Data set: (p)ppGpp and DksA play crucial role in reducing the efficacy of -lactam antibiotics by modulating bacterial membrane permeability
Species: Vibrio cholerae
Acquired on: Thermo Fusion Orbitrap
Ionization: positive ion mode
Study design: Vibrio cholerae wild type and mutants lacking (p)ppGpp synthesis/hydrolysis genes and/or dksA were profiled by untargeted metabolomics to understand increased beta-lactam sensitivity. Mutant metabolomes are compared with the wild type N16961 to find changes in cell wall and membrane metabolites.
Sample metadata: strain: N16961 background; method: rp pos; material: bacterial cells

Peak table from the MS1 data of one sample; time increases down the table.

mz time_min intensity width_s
151.045 11.50 9.7e3 30
370.748 11.53 1.3e4 12
716.705 11.53 1.1e4 14
317.141 11.53 8.5e3 27
378.741 11.56 4.8e4 16
727.508 11.56 3.8e4 11
743.983 11.56 2.2e4 11
716.287 11.56 1.7e4 21
816.447 11.56 1.1e4 9
738.989 11.56 1.1e4 16
285.191 11.56 1.1e4 32
136.990 11.56 1.0e4 30
120.020 11.56 9.9e3 30
155.068 11.56 9.7e3 32
175.985 11.56 9.3e3 27
89.060 11.56 8.7e3 28
312.326 11.56 7.7e3 7
127.075 11.56 7.5e3 27
135.117 11.56 6.7e3 28
275.237 11.59 2.7e4 25
120.981 11.59 2.0e4 14
800.475 11.59 2.0e4 9
485.843 11.59 1.8e4 11
716.766 11.59 1.5e4 11
754.479 11.59 1.5e4 12
416.746 11.59 1.3e4 12
447.347 11.59 1.2e4 18
125.039 11.59 9.2e3 25
363.249 11.62 3.9e4 9
704.487 11.62 2.5e4 16
730.500 11.62 1.5e4 18
399.347 11.62 1.1e4 18
240.165 11.62 8.0e3 14
623.456 11.65 5.2e4 7
547.459 11.65 5.0e4 9
530.432 11.65 2.5e4 7
537.536 11.65 1.7e4 25
477.293 11.65 1.2e4 10
789.612 11.65 1.2e4 11
900.635 11.68 5.2e4 10
903.124 11.68 3.8e4 7
723.509 11.68 3.5e4 21
711.453 11.68 3.4e4 10
550.863 11.68 3.4e4 10
721.647 11.68 3.2e4 9
603.535 11.68 2.3e4 30
352.859 11.68 2.0e4 7
647.464 11.68 1.4e4 37
175.036 11.68 8.5e3 55
553.369 11.68 8.0e3 16
717.005 11.71 4.6e4 7
715.481 11.71 4.6e4 7
435.205 11.71 4.5e4 7
406.329 11.71 4.4e4 16
710.505 11.71 4.2e4 7
902.143 11.71 3.7e4 10
419.229 11.71 3.7e4 9
401.248 11.71 3.4e4 9
441.200 11.71 3.1e4 9
430.201 11.71 2.5e4 7
418.353 11.71 2.5e4 10
443.199 11.71 2.1e4 7
466.351 11.71 2.1e4 9
341.268 11.71 2.1e4 9
429.240 11.71 2.1e4 9
761.488 11.71 2.0e4 18
458.233 11.71 1.9e4 7
687.520 11.71 1.9e4 7
257.248 11.71 1.8e4 7
464.374 11.71 1.6e4 9
344.262 11.71 1.4e4 26
579.526 11.71 1.3e4 21
678.470 11.71 1.2e4 14
287.237 11.74 2.8e4 10
421.254 11.74 2.0e4 9
493.251 11.74 1.9e4 7
887.626 11.74 1.7e4 7
559.517 11.74 1.7e4 16
388.342 11.74 8.2e3 16
270.279 11.77 3.4e4 12
706.502 11.77 2.2e4 18
633.455 11.77 1.7e4 11
663.454 11.77 1.1e4 18
797.530 11.77 1.1e4 28
563.504 11.77 8.7e3 21
208.154 11.77 6.9e3 14
496.421 11.79 4.8e4 11
578.523 11.79 4.6e4 37
540.447 11.79 4.2e4 11
766.560 11.79 3.7e4 34
584.473 11.79 3.0e4 9
727.508 11.79 2.2e4 7
589.429 11.79 2.1e4 11
628.499 11.79 2.1e4 9
416.746 11.79 1.6e4 12
340.357 11.79 1.4e4 12
722.488 11.82 4.7e4 11
370.758 11.82 4.4e4 16
501.376 11.82 4.3e4 11
737.985 11.82 4.2e4 12
356.742 11.82 3.9e4 16
452.395 11.82 3.8e4 9
712.512 11.82 3.4e4 25
413.324 11.82 3.3e4 9
545.402 11.82 2.9e4 12
485.843 11.82 2.6e4 14
408.368 11.82 2.6e4 11
168.980 11.82 2.3e4 37
391.342 11.82 2.1e4 9
479.394 11.82 2.1e4 11
752.000 11.82 2.1e4 9
369.298 11.82 2.1e4 9
724.978 11.82 2.0e4 11
134.959 11.82 2.0e4 101
372.717 11.82 1.8e4 9
750.993 11.82 1.8e4 9
435.368 11.82 1.7e4 11
379.735 11.82 1.5e4 28
358.731 11.82 1.2e4 11
816.447 11.82 1.0e4 14
267.033 11.82 9.4e3 57
824.441 11.82 9.1e3 9
136.954 11.82 8.0e3 62
335.165 11.82 7.6e3 12
695.486 11.85 4.6e4 21
754.479 11.85 2.8e4 14
775.548 11.85 1.7e4 26
733.432 11.85 1.4e4 16
386.733 11.85 1.3e4 12
791.482 11.85 1.2e4 14
709.481 11.85 1.0e4 11
784.497 11.85 1.0e4 9
472.835 11.85 9.9e3 7
775.421 11.85 9.0e3 12
118.990 11.85 9.0e3 43
666.497 11.85 8.6e3 32
81.017 11.85 7.9e3 43
135.032 11.88 4.0e4 53
800.475 11.88 3.8e4 16
760.486 11.88 2.9e4 16
790.447 11.88 2.3e4 14
556.530 11.88 2.1e4 12
805.454 11.88 2.0e4 16
787.479 11.88 2.0e4 16
422.204 11.88 1.7e4 14
103.007 11.88 1.3e4 20
734.471 11.88 1.2e4 14
351.723 11.88 1.2e4 23
817.466 11.88 1.0e4 11
154.965 11.88 8.5e3 32
151.097 11.88 8.1e3 21
785.463 11.91 4.4e4 14
765.465 11.91 3.6e4 16
512.504 11.91 2.0e4 14
419.715 11.91 1.5e4 12
120.020 11.91 1.5e4 57
774.458 11.91 1.5e4 14
802.491 11.91 1.5e4 14
452.277 11.91 1.4e4 30
175.985 11.91 9.9e3 28
257.136 11.91 9.3e3 48
827.439 11.91 8.0e3 9
365.106 11.91 7.9e3 7
393.298 11.94 2.8e4 21
167.023 11.94 1.6e4 34
386.309 11.94 1.4e4 11
478.368 11.94 1.0e4 9
357.147 11.94 7.9e3 14
217.038 11.94 7.0e3 50
157.084 11.97 3.0e4 83
381.298 11.97 2.5e4 23
152.969 11.97 2.1e4 37
136.004 11.97 1.5e4 32
180.984 11.97 1.4e4 27
71.952 11.97 1.4e4 37
131.961 11.97 1.3e4 34
143.997 11.97 1.3e4 46
195.000 11.97 1.1e4 25
762.502 11.97 1.0e4 12
415.183 11.97 1.0e4 12
121.989 11.97 9.3e3 12
233.077 11.97 8.0e3 36
203.143 11.97 6.2e3 44
162.974 12.00 4.3e4 27
142.949 12.00 4.0e4 34
103.978 12.00 3.8e4 39
88.991 12.00 3.2e4 35
120.979 12.00 3.0e4 37
70.981 12.00 2.5e4 41
177.007 12.00 2.0e4 32
234.097 12.00 1.9e4 94
144.981 12.00 1.7e4 28
105.040 12.00 1.5e4 35
138.989 12.00 1.3e4 32
153.005 12.00 1.2e4 37
217.107 12.00 9.6e3 46
185.115 12.03 5.0e4 64
120.981 12.03 4.6e4 41
172.979 12.03 3.5e4 36
255.059 12.03 3.5e4 34
